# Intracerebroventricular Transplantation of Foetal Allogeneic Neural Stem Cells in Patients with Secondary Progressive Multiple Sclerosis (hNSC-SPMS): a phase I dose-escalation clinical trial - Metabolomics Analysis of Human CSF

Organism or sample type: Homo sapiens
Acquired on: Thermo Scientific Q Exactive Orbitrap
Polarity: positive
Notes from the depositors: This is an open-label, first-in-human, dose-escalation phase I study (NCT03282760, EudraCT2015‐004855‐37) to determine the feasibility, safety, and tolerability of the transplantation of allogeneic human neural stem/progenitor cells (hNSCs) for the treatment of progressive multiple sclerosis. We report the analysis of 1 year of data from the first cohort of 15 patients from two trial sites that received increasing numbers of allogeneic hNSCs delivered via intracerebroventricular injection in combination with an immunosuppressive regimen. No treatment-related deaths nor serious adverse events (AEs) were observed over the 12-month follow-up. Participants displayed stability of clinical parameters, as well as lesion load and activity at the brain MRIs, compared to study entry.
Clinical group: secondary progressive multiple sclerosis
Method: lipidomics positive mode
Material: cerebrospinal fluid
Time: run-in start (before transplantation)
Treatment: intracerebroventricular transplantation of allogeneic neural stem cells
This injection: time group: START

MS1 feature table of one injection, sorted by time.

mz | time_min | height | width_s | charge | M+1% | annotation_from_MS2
588.9393 | 0.36 | 5.1e5 | 6 | - | - |
466.8351 | 0.36 | 5.1e5 | 9 | - | - |
352.9147 | 0.36 | 5.1e5 | 6 | - | - |
545.0176 | 0.36 | 4.8e5 | 5 | - | - |
738.8861 | 0.36 | 4.6e5 | 5 | - | - |
714.8410 | 0.36 | 4.6e5 | 6 | - | - |
534.9891 | 0.36 | 4.5e5 | 6 | - | - |
630.8406 | 0.36 | 4.4e5 | 11 | - | - |
410.8734 | 0.36 | 4.4e5 | 10 | - | - |
900.8946 | 0.36 | 4.3e5 | 4 | - | - |
712.8441 | 0.36 | 4.1e5 | 5 | - | - |
820.9720 | 0.36 | 3.9e5 | 5 | - | - |
796.8448 | 0.36 | 3.9e5 | 5 | - | - |
924.9393 | 0.36 | 3.8e5 | 5 | - | - |
328.8705 | 0.36 | 3.8e5 | 12 | - | - |
794.8469 | 0.36 | 3.8e5 | 5 | - | - |
1007.0247 | 0.36 | 3.6e5 | 5 | - | - |
368.9460 | 0.36 | 3.3e5 | 6 | - | - |
254.9825 | 0.36 | 3.3e5 | 10 | - | - |
633.1493 | 0.36 | 3.2e5 | 20 | 1 | 60 |
395.0274 | 0.36 | 3.2e5 | 6 | - | - |
616.9919 | 0.36 | 3.1e5 | 5 | - | - |
805.0417 | 0.36 | 3.1e5 | 6 | - | - |
450.9491 | 0.36 | 3.0e5 | 6 | - | - |
670.9398 | 0.36 | 3.0e5 | 5 | - | - |
186.9952 | 0.38 | 2.8e7 | 9 | 1 | 5 |
292.9592 | 0.38 | 1.0e7 | 7 | 1 | 6 |
284.9720 | 0.38 | 5.0e6 | 7 | 1 | 8 |
456.9652 | 0.38 | 3.9e6 | 6 | 1 | 11 |
538.9683 | 0.38 | 3.5e6 | 6 | 1 | 12 |
374.9622 | 0.38 | 3.2e6 | 7 | 1 | 7 |
128.9534 | 0.38 | 2.9e6 | 7 | - | - |
620.9711 | 0.38 | 2.3e6 | 7 | - | - |
448.9779 | 0.38 | 2.0e6 | 7 | - | - |
339.0538 | 0.38 | 1.8e6 | 6 | 1 | 17 |
202.9691 | 0.38 | 1.6e6 | 9 | - | - |
350.9179 | 0.38 | 1.5e6 | 7 | - | - |
702.9739 | 0.38 | 1.5e6 | 6 | 1 | 17 |
559.0334 | 0.38 | 1.4e6 | 7 | 1 | 14 |
250.9487 | 0.38 | 1.1e6 | 6 | - | - |
366.9750 | 0.38 | 9.9e5 | 7 | - | - |
784.9766 | 0.38 | 8.4e5 | 6 | 1 | 18 |
308.9332 | 0.38 | 7.8e5 | 6 | - | - |
332.9517 | 0.38 | 7.5e5 | 6 | - | - |
472.9967 | 0.38 | 7.4e5 | 7 | - | - |
144.9847 | 0.38 | 7.3e5 | 9 | - | - |
144.9273 | 0.38 | 6.5e5 | 6 | - | - |
414.9546 | 0.38 | 5.9e5 | 6 | - | - |
242.9616 | 0.38 | 5.4e5 | 7 | - | - |
434.9175 | 0.38 | 5.4e5 | 6 | - | - |
146.0187 | 0.38 | 5.3e5 | 11 | - | - |
866.9795 | 0.38 | 5.0e5 | 6 | - | - |
496.9575 | 0.38 | 4.6e5 | 6 | - | - |
538.8852 | 0.38 | 4.4e5 | 5 | - | - |
308.9074 | 0.38 | 4.4e5 | 6 | - | - |
390.9101 | 0.38 | 4.4e5 | 6 | - | - |
472.9133 | 0.38 | 4.3e5 | 5 | - | - |
723.0390 | 0.38 | 4.0e5 | 7 | - | - |
644.9320 | 0.38 | 4.0e5 | 5 | - | - |
620.8874 | 0.38 | 3.9e5 | 5 | - | - |
562.9296 | 0.38 | 3.8e5 | 5 | - | - |
480.9266 | 0.38 | 3.5e5 | 5 | - | - |
554.9166 | 0.38 | 3.1e5 | 4 | - | - |
191.0765 | 0.38 | 3.0e5 | 10 | - | - |
472.9394 | 0.38 | 3.0e5 | 5 | - | - |
316.9203 | 0.40 | 5.5e5 | 5 | - | - |
398.9234 | 0.40 | 4.2e5 | 5 | - | - |
265.0351 | 0.40 | 3.9e5 | 6 | - | - |
355.0279 | 0.40 | 3.2e5 | 5 | - | - |
263.0559 | 0.42 | 4.4e6 | 5 | - | - |
575.1046 | 0.45 | 3.1e5 | 22 | 1 | 50 |
501.0859 | 0.45 | 3.0e5 | 19 | - | - |
247.0037 | 0.47 | 1.1e6 | 46 | 1 | 13 |
453.1666 | 0.49 | 1.5e7 | 5 | 1 | 27 |
473.2640 | 0.49 | 1.5e7 | 8 | 1 | 30 |
437.1928 | 0.49 | 1.2e7 | 5 | 1 | 27 |
415.2108 | 0.49 | 8.6e6 | 6 | 1 | 27 |
432.2376 | 0.49 | 1.5e6 | 5 | - | - |
262.9815 | 0.51 | 3.6e5 | 47 | - | - |
493.0126 | 0.57 | 5.4e5 | 24 | 1 | 24 |
329.0066 | 0.59 | 1.3e6 | 38 | - | - |
411.0096 | 0.59 | 5.7e5 | 32 | - | - |
344.9841 | 0.61 | 6.1e5 | 42 | 1 | 10 |
413.0726 | 0.64 | 6.2e5 | 6 | 1 | 27 |
429.0467 | 0.64 | 3.2e5 | 6 | 1 | 30 |
285.0378 | 0.66 | 5.3e5 | 8 | - | - |
264.0554 | 0.66 | 4.6e5 | 6 | 1 | 10 |
263.0559 | 0.68 | 3.6e6 | 8 | - | - |
265.0528 | 0.68 | 3.6e5 | 6 | - | - |
323.0645 | 0.68 | 3.5e5 | 8 | 1 | 29 |
207.0315 | 0.74 | 4.7e5 | 8 | - | - |
223.0634 | 0.76 | 2.4e7 | 8 | 1 | 1 |
337.0744 | 0.76 | 2.0e7 | 8 | 1 | 25 |
297.0821 | 0.76 | 9.3e6 | 8 | - | - |
299.0614 | 0.76 | 5.1e6 | 8 | - | - |
225.0426 | 0.76 | 4.8e6 | 8 | 1 | 3 |
353.0483 | 0.76 | 3.0e6 | 8 | 1 | 23 |
224.0624 | 0.76 | 3.0e6 | 8 | 1 | 8 |
315.0925 | 0.76 | 2.7e6 | 8 | - | - |
283.1208 | 0.76 | 2.4e6 | 8 | - | - |
341.1081 | 0.76 | 2.3e6 | 8 | 1 | 21 |
298.0814 | 0.76 | 1.9e6 | 8 | - | - |
281.0505 | 0.76 | 1.8e6 | 6 | - | - |
227.0218 | 0.76 | 1.6e6 | 8 | - | - |
332.1191 | 0.76 | 1.5e6 | 6 | - | - |
248.0586 | 0.76 | 1.4e6 | 8 | - | - |
264.0898 | 0.76 | 1.4e6 | 8 | - | - |
299.0785 | 0.76 | 1.4e6 | 8 | 1 | 14 |
250.0378 | 0.76 | 1.1e6 | 8 | - | - |
300.0605 | 0.76 | 1.0e6 | 8 | - | - |
285.1001 | 0.76 | 9.9e5 | 8 | - | - |
322.0772 | 0.76 | 9.8e5 | 6 | 1 | 20 |
229.0011 | 0.76 | 8.2e5 | 8 | - | - |
301.0580 | 0.76 | 7.3e5 | 8 | - | - |
252.0171 | 0.76 | 6.4e5 | 8 | - | - |
226.0420 | 0.76 | 5.8e5 | 8 | 1 | 8 |
287.0793 | 0.76 | 5.7e5 | 8 | - | - |
269.0687 | 0.76 | 5.4e5 | 8 | - | - |
267.0895 | 0.76 | 4.8e5 | 8 | - | - |
316.0919 | 0.76 | 4.8e5 | 6 | - | - |
317.0893 | 0.76 | 3.9e5 | 6 | 1 | 12 |
359.0561 | 0.76 | 3.8e5 | 5 | 1 | 25 |
289.0586 | 0.76 | 3.4e5 | 8 | - | - |
333.1184 | 0.76 | 3.2e5 | 6 | - | - |
473.2640 | 0.79 | 2.2e7 | 8 | 1 | 28 |
415.2108 | 0.79 | 1.3e7 | 6 | 1 | 26 |
453.1667 | 0.79 | 8.1e6 | 6 | 1 | 25 |
437.1928 | 0.79 | 5.5e6 | 8 | 1 | 28 |
432.2375 | 0.79 | 2.2e6 | 8 | 1 | 27 |
867.3700 | 0.79 | 1.0e6 | 5 | 1 | 54 |
502.3157 | 0.79 | 4.9e5 | 8 | 1 | 26 |
851.3960 | 0.79 | 4.7e5 | 6 | 1 | 54 |
281.1380 | 0.79 | 4.2e5 | 8 | 1 | 19 |
460.2687 | 0.81 | 8.9e5 | 8 | 1 | 31 |
225.1080 | 0.89 | 6.3e5 | 64 | - | - |
165.0508 | 0.91 | 9.9e5 | 71 | - | - |
181.0282 | 1.04 | 4.1e5 | 81 | - | - |
413.0726 | 1.04 | 3.1e5 | 13 | 1 | 30 |
337.0744 | 1.17 | 1.2e7 | 8 | 1 | 21 |
315.0925 | 1.17 | 3.5e6 | 7 | - | - |
332.1190 | 1.17 | 1.9e6 | 7 | - | - |
353.0484 | 1.17 | 1.4e6 | 11 | 1 | 20 |
316.0919 | 1.17 | 7.2e5 | 7 | - | - |
317.0892 | 1.17 | 4.9e5 | 9 | 1 | 17 |
333.1183 | 1.17 | 4.4e5 | 7 | - | - |
397.0829 | 1.17 | 4.1e5 | 6 | 1 | 30 |
223.0633 | 1.19 | 7.0e7 | 7 | - | - |
225.0426 | 1.19 | 1.6e7 | 6 | - | - |
224.0624 | 1.19 | 8.9e6 | 7 | 1 | 8 |
225.0601 | 1.19 | 7.2e6 | 7 | 1 | 4 |
283.1208 | 1.19 | 6.1e6 | 7 | - | - |
227.0218 | 1.19 | 5.4e6 | 6 | - | - |
248.0585 | 1.19 | 4.6e6 | 6 | 1 | 2 |
250.0378 | 1.19 | 3.4e6 | 6 | - | - |
264.0898 | 1.19 | 2.9e6 | 7 | 1 | 3 |
229.0011 | 1.19 | 2.8e6 | 6 | - | - |
285.1001 | 1.19 | 2.6e6 | 7 | - | - |
226.0416 | 1.19 | 2.2e6 | 6 | 1 | 8 |
283.0302 | 1.19 | 1.8e6 | 7 | - | - |
252.0170 | 1.19 | 1.8e6 | 6 | - | - |
287.0793 | 1.19 | 1.7e6 | 7 | - | - |
227.0393 | 1.19 | 1.5e6 | 7 | - | - |
269.0687 | 1.19 | 1.3e6 | 7 | - | - |
267.0895 | 1.19 | 1.1e6 | 9 | - | - |
228.0209 | 1.19 | 8.4e5 | 6 | - | - |
289.0586 | 1.19 | 8.1e5 | 7 | - | - |
266.0690 | 1.19 | 6.1e5 | 6 | - | - |
249.0572 | 1.19 | 6.0e5 | 6 | - | - |
285.1172 | 1.19 | 5.7e5 | 7 | - | - |
230.0004 | 1.19 | 4.1e5 | 6 | - | - |
329.1261 | 1.19 | 4.0e5 | 9 | 1 | 13 |
331.1054 | 1.19 | 3.6e5 | 9 | - | - |
415.0864 | 1.19 | 3.5e5 | 6 | - | - |
230.9805 | 1.19 | 3.5e5 | 6 | - | - |
265.0889 | 1.19 | 3.0e5 | 7 | - | - |
297.0820 | 1.21 | 6.5e7 | 7 | 1 | 22 |
389.1110 | 1.21 | 4.1e7 | 5 | 1 | 33 |
371.1006 | 1.21 | 3.3e7 | 6 | 1 | 31 |
299.0613 | 1.21 | 3.3e7 | 7 | - | - |
411.0930 | 1.21 | 3.0e7 | 6 | 1 | 31 |
281.0505 | 1.21 | 1.7e7 | 6 | - | - |
341.1082 | 1.21 | 1.3e7 | 7 | 1 | 21 |
209.1021 | 1.21 | 8.8e6 | 6 | 1 | 6 |
355.0693 | 1.21 | 8.5e6 | 5 | 1 | 25 |
322.0772 | 1.21 | 7.4e6 | 6 | - | - |
300.0607 | 1.21 | 6.3e6 | 7 | - | - |
427.0670 | 1.21 | 6.0e6 | 7 | 1 | 33 |
149.0447 | 1.21 | 4.7e6 | 5 | 1 | 4 |
301.0579 | 1.21 | 4.3e6 | 7 | - | - |
167.0552 | 1.21 | 3.8e6 | 5 | 1 | 4 |
211.0814 | 1.21 | 3.7e6 | 5 | 1 | 5 |
190.0712 | 1.21 | 3.1e6 | 5 | 1 | 6 |
282.0495 | 1.21 | 3.0e6 | 6 | 1 | 7 |
191.0915 | 1.21 | 2.6e6 | 5 | 1 | 7 |
151.0239 | 1.21 | 2.6e6 | 5 | - | - |
283.0473 | 1.21 | 2.2e6 | 6 | - | - |
406.1377 | 1.21 | 2.0e6 | 6 | 1 | 29 |
207.0314 | 1.21 | 1.8e6 | 6 | 1 | 5 |
169.0345 | 1.21 | 1.8e6 | 5 | - | - |
192.0504 | 1.21 | 1.7e6 | 5 | - | - |
323.0765 | 1.21 | 1.4e6 | 6 | - | - |
338.1084 | 1.21 | 1.4e6 | 7 | 1 | 19 |
251.1489 | 1.21 | 1.4e6 | 6 | - | - |
434.1690 | 1.21 | 1.3e6 | 6 | 1 | 35 |
324.0737 | 1.21 | 1.0e6 | 6 | 1 | 19 |
210.1016 | 1.21 | 7.8e5 | 6 | - | - |
193.0709 | 1.21 | 7.4e5 | 5 | - | - |
271.0479 | 1.21 | 7.2e5 | 7 | - | - |
359.1187 | 1.21 | 6.9e5 | 7 | 1 | 29 |
253.1282 | 1.21 | 6.5e5 | 6 | - | - |
284.1207 | 1.21 | 6.1e5 | 7 | 1 | 11 |
302.0572 | 1.21 | 5.4e5 | 7 | - | - |
393.1042 | 1.21 | 5.1e5 | 5 | 1 | 17 |
420.1532 | 1.21 | 5.1e5 | 6 | 1 | 33 |
357.1392 | 1.21 | 5.0e5 | 7 | 1 | 21 |
471.1017 | 1.21 | 4.7e5 | 5 | - | - |
213.0607 | 1.21 | 4.4e5 | 5 | - | - |
229.0187 | 1.21 | 4.4e5 | 7 | - | - |
433.0751 | 1.21 | 4.3e5 | 6 | 1 | 36 |
168.0548 | 1.21 | 4.3e5 | 5 | - | - |
174.0400 | 1.21 | 4.2e5 | 5 | - | - |
251.0366 | 1.21 | 4.0e5 | 7 | - | - |
252.0346 | 1.21 | 3.6e5 | 6 | - | - |
212.0807 | 1.21 | 3.6e5 | 5 | - | - |
171.0137 | 1.21 | 3.5e5 | 5 | - | - |
285.0094 | 1.21 | 3.4e5 | 7 | - | - |
268.9778 | 1.21 | 3.3e5 | 7 | - | - |
179.8777 | 1.21 | 3.2e5 | 6 | - | - |
375.0929 | 1.21 | 3.2e5 | 6 | - | - |
286.0992 | 1.21 | 3.0e5 | 7 | - | - |
408.1171 | 1.23 | 1.4e6 | 6 | - | - |
391.0908 | 1.23 | 8.4e5 | 9 | 1 | 25 |
433.1373 | 1.23 | 4.4e5 | 4 | - | - |
359.0278 | 1.23 | 3.7e5 | 6 | 1 | 32 |
435.0544 | 1.23 | 3.4e5 | 5 | 1 | 36 |
395.2762 | 1.25 | 6.5e5 | 9 | 1 | 24 |
184.0817 | 1.32 | 1.9e6 | 109 | - | - |
325.2345 | 1.49 | 6.3e5 | 5 | - | - |
405.1060 | 1.49 | 3.5e5 | 4 | - | - |
463.1297 | 1.55 | 1.0e8 | 6 | 1 | 42 | C23H22F3N2O3S+
445.1193 | 1.55 | 5.7e7 | 6 | 1 | 38 |
480.1564 | 1.55 | 2.6e7 | 6 | 1 | 39 |
485.1118 | 1.55 | 2.4e7 | 6 | 1 | 38 |
429.0881 | 1.55 | 6.3e6 | 6 | 1 | 37 |
501.0856 | 1.55 | 5.1e6 | 6 | 1 | 39 |
508.1878 | 1.55 | 2.7e6 | 6 | 1 | 40 |
241.0738 | 1.55 | 2.5e6 | 6 | - | - |
521.1830 | 1.55 | 2.4e6 | 8 | 1 | 48 |
467.1236 | 1.55 | 2.0e6 | 5 | 1 | 19 |
375.0934 | 1.55 | 1.5e6 | 8 | 1 | 19 |
449.1141 | 1.55 | 1.2e6 | 5 | 1 | 16 |
462.1458 | 1.55 | 9.1e5 | 5 | - | - |
494.1721 | 1.55 | 9.1e5 | 7 | - | - |
484.1512 | 1.55 | 5.7e5 | 5 | - | - |
489.1060 | 1.55 | 5.1e5 | 6 | 1 | 18 |
507.0950 | 1.55 | 4.7e5 | 7 | - | - |
489.1447 | 1.55 | 4.6e5 | 6 | - | - |
147.0657 | 1.55 | 4.4e5 | 7 | - | - |
242.0726 | 1.55 | 3.6e5 | 5 | - | - |
243.0708 | 1.55 | 3.4e5 | 4 | - | - |
371.1006 | 1.57 | 1.1e8 | 8 | 1 | 33 |
297.0820 | 1.57 | 1.1e8 | 8 | 1 | 22 |
223.0633 | 1.57 | 9.1e7 | 8 | 1 | 2 |
299.0613 | 1.57 | 4.8e7 | 8 | - | - |
281.0504 | 1.57 | 2.6e7 | 7 | - | - |
355.0693 | 1.57 | 2.1e7 | 10 | 1 | 27 |
341.1082 | 1.57 | 2.1e7 | 10 | 1 | 22 |
225.0426 | 1.57 | 1.8e7 | 8 | 1 | 3 |
209.1021 | 1.57 | 1.6e7 | 8 | 1 | 6 |
224.0623 | 1.57 | 1.2e7 | 8 | 1 | 8 |
322.0772 | 1.57 | 1.0e7 | 7 | - | - |
300.0606 | 1.57 | 9.1e6 | 8 | - | - |
149.0447 | 1.57 | 8.1e6 | 7 | 1 | 4 |
167.0552 | 1.57 | 7.4e6 | 7 | 1 | 4 |
283.1207 | 1.57 | 7.2e6 | 11 | - | - |
301.0578 | 1.57 | 6.1e6 | 8 | - | - |
227.0218 | 1.57 | 5.9e6 | 8 | - | - |
191.0915 | 1.57 | 5.5e6 | 7 | 1 | 8 |
190.0711 | 1.57 | 5.3e6 | 7 | 1 | 6 |
248.0585 | 1.57 | 5.3e6 | 8 | - | - |
282.0494 | 1.57 | 4.7e6 | 7 | 1 | 6 |
283.0472 | 1.57 | 3.4e6 | 8 | - | - |
250.0378 | 1.57 | 3.4e6 | 8 | - | - |
151.0239 | 1.57 | 3.3e6 | 8 | 1 | 4 |
251.1489 | 1.57 | 3.2e6 | 10 | 1 | 8 |
264.0898 | 1.57 | 3.1e6 | 10 | - | - |
229.0011 | 1.57 | 2.9e6 | 8 | - | - |
207.0314 | 1.57 | 2.8e6 | 7 | 1 | 4 |
169.0345 | 1.57 | 2.7e6 | 7 | 1 | 3 |
192.0504 | 1.57 | 2.4e6 | 7 | 1 | 4 |
283.0301 | 1.57 | 2.3e6 | 8 | - | - |
287.0793 | 1.57 | 2.0e6 | 10 | - | - |
338.1085 | 1.57 | 2.0e6 | 8 | 1 | 18 |
323.0764 | 1.57 | 1.8e6 | 8 | - | - |
252.0170 | 1.57 | 1.8e6 | 7 | - | - |
210.1016 | 1.57 | 1.6e6 | 8 | 1 | 11 |
324.0737 | 1.57 | 1.3e6 | 7 | 1 | 26 |
193.0709 | 1.57 | 1.3e6 | 7 | - | - |
289.0586 | 1.57 | 1.0e6 | 8 | - | - |
357.1394 | 1.57 | 1.0e6 | 8 | 1 | 25 |
302.0571 | 1.57 | 9.8e5 | 6 | 1 | 10 |
359.1187 | 1.57 | 9.3e5 | 10 | 1 | 21 |
284.1206 | 1.57 | 8.5e5 | 10 | 1 | 13 |
271.0479 | 1.57 | 8.5e5 | 8 | - | - |
150.0442 | 1.57 | 7.7e5 | 7 | - | - |
301.0758 | 1.57 | 7.7e5 | 8 | - | - |
168.0548 | 1.57 | 7.4e5 | 7 | - | - |
285.1172 | 1.57 | 7.1e5 | 11 | 1 | 18 |
249.0572 | 1.57 | 6.4e5 | 8 | 1 | 10 |
192.0910 | 1.57 | 6.2e5 | 6 | - | - |
229.0187 | 1.57 | 6.0e5 | 6 | - | - |
285.0093 | 1.57 | 5.8e5 | 8 | - | - |
250.0553 | 1.57 | 5.7e5 | 6 | - | - |
171.0137 | 1.57 | 5.4e5 | 7 | - | - |
179.8775 | 1.57 | 5.3e5 | 8 | - | - |
268.9779 | 1.57 | 5.3e5 | 8 | - | - |
266.9979 | 1.57 | 5.3e5 | 10 | - | - |
266.0690 | 1.57 | 5.2e5 | 10 | - | - |
267.0341 | 1.57 | 5.0e5 | 6 | - | - |
284.0290 | 1.57 | 4.6e5 | 8 | - | - |
251.0365 | 1.57 | 4.5e5 | 8 | - | - |
208.0314 | 1.57 | 4.4e5 | 6 | - | - |
152.0234 | 1.57 | 3.9e5 | 6 | - | - |
343.0888 | 1.57 | 3.9e5 | 11 | - | - |
286.0990 | 1.57 | 3.7e5 | 10 | - | - |
265.0887 | 1.57 | 3.6e5 | 8 | - | - |
303.0544 | 1.57 | 3.2e5 | 7 | - | - |
230.9979 | 1.57 | 3.1e5 | 7 | - | - |
170.0340 | 1.57 | 3.1e5 | 7 | - | - |
389.1110 | 1.59 | 4.3e7 | 7 | 1 | 31 |
211.0814 | 1.59 | 5.9e6 | 10 | 1 | 6 |
285.1000 | 1.59 | 3.2e6 | 10 | - | - |
226.0418 | 1.59 | 2.6e6 | 8 | 1 | 7 |
406.1377 | 1.59 | 2.1e6 | 8 | 1 | 32 |
269.0687 | 1.59 | 1.5e6 | 10 | - | - |
267.0895 | 1.59 | 1.4e6 | 10 | - | - |
253.1282 | 1.59 | 9.0e5 | 15 | 1 | 8 |
228.0209 | 1.59 | 8.5e5 | 7 | - | - |
213.0606 | 1.59 | 6.6e5 | 8 | - | - |
212.0806 | 1.59 | 6.2e5 | 7 | - | - |
174.0399 | 1.59 | 5.9e5 | 7 | - | - |
230.0004 | 1.59 | 5.0e5 | 8 | - | - |
471.1016 | 1.59 | 4.9e5 | 6 | - | - |
393.1049 | 1.59 | 4.6e5 | 8 | 1 | 24 |
288.0785 | 1.59 | 3.7e5 | 7 | - | - |
252.0346 | 1.59 | 3.2e5 | 8 | - | - |
373.0799 | 1.61 | 5.1e5 | 13 | 1 | 25 |
403.1269 | 1.63 | 1.6e6 | 5 | 1 | 30 |
408.1170 | 1.63 | 1.6e6 | 7 | 1 | 25 |
237.0790 | 1.63 | 1.3e6 | 6 | - | - |
355.2838 | 1.63 | 1.3e6 | 15 | 1 | 22 |
391.0902 | 1.63 | 1.3e6 | 5 | 1 | 24 |
425.1087 | 1.63 | 5.9e5 | 5 | 1 | 29 |
359.0280 | 1.63 | 5.9e5 | 11 | 1 | 24 |
395.2761 | 1.63 | 5.8e5 | 6 | 1 | 26 |
433.1376 | 1.63 | 5.8e5 | 7 | 1 | 34 |
420.1532 | 1.63 | 5.3e5 | 7 | 1 | 30 |
558.1337 | 1.73 | 8.6e5 | 5 | - | - |
630.1719 | 1.73 | 5.1e5 | 6 | 1 | 48 |
671.1984 | 1.73 | 3.1e5 | 6 | 1 | 51 |
654.3306 | 1.79 | 2.0e6 | 5 | 1 | 35 |
353.2661 | 1.79 | 1.1e6 | 5 | 1 | 22 |
695.3567 | 1.79 | 6.6e5 | 4 | - | - |
413.2750 | 1.79 | 3.0e5 | 5 | - | - |
637.3040 | 1.81 | 1.4e6 | 5 | 1 | 34 |
313.2731 | 1.81 | 7.7e5 | 6 | 1 | 17 | C19H37O3+
331.2835 | 1.81 | 4.2e5 | 5 | - | - |
371.1007 | 1.83 | 2.5e8 | 10 | 1 | 35 |
554.1752 | 1.83 | 1.9e8 | 5 | 1 | 52 |
355.0693 | 1.83 | 4.0e7 | 11 | - | - |
537.1488 | 1.83 | 3.9e7 | 5 | 1 | 48 |
519.1383 | 1.83 | 1.7e7 | 5 | 1 | 51 |
595.2015 | 1.83 | 1.4e7 | 6 | 1 | 51 |
559.1307 | 1.83 | 1.4e7 | 5 | 1 | 49 |
357.0658 | 1.83 | 6.6e6 | 11 | - | - |
315.0925 | 1.83 | 4.2e6 | 5 | - | - |
575.1044 | 1.83 | 3.9e6 | 6 | 1 | 46 |
582.2063 | 1.83 | 2.7e6 | 5 | 1 | 51 |
503.1068 | 1.83 | 1.9e6 | 5 | 1 | 44 |
224.0668 | 1.83 | 1.7e6 | 6 | - | - |
417.1229 | 1.83 | 1.0e6 | 10 | - | - |
568.1915 | 1.83 | 7.7e5 | 6 | 1 | 49 |
316.0920 | 1.83 | 7.5e5 | 5 | - | - |
266.9977 | 1.83 | 7.3e5 | 12 | - | - |
317.0889 | 1.83 | 4.7e5 | 5 | - | - |
581.1137 | 1.83 | 4.5e5 | 5 | - | - |
341.0531 | 1.83 | 4.2e5 | 10 | - | - |
359.0622 | 1.83 | 4.1e5 | 10 | - | - |
125.1003 | 1.83 | 3.1e5 | 11 | - | - |
618.1006 | 1.85 | 7.4e5 | 5 | 1 | 63 |
405.1060 | 1.85 | 3.3e5 | 7 | - | - |
325.2347 | 1.87 | 3.7e5 | 5 | - | - |
285.2420 | 1.87 | 3.1e5 | 7 | - | - |
226.0418 | 1.89 | 2.0e6 | 11 | 1 | 7 |
338.1085 | 1.89 | 1.6e6 | 10 | 1 | 20 |
359.1190 | 1.89 | 8.5e5 | 9 | 1 | 22 |
168.0548 | 1.89 | 7.3e5 | 7 | - | - |
271.0481 | 1.89 | 6.2e5 | 11 | - | - |
228.0210 | 1.89 | 5.2e5 | 13 | 1 | 13 |
229.0188 | 1.89 | 5.2e5 | 7 | - | - |
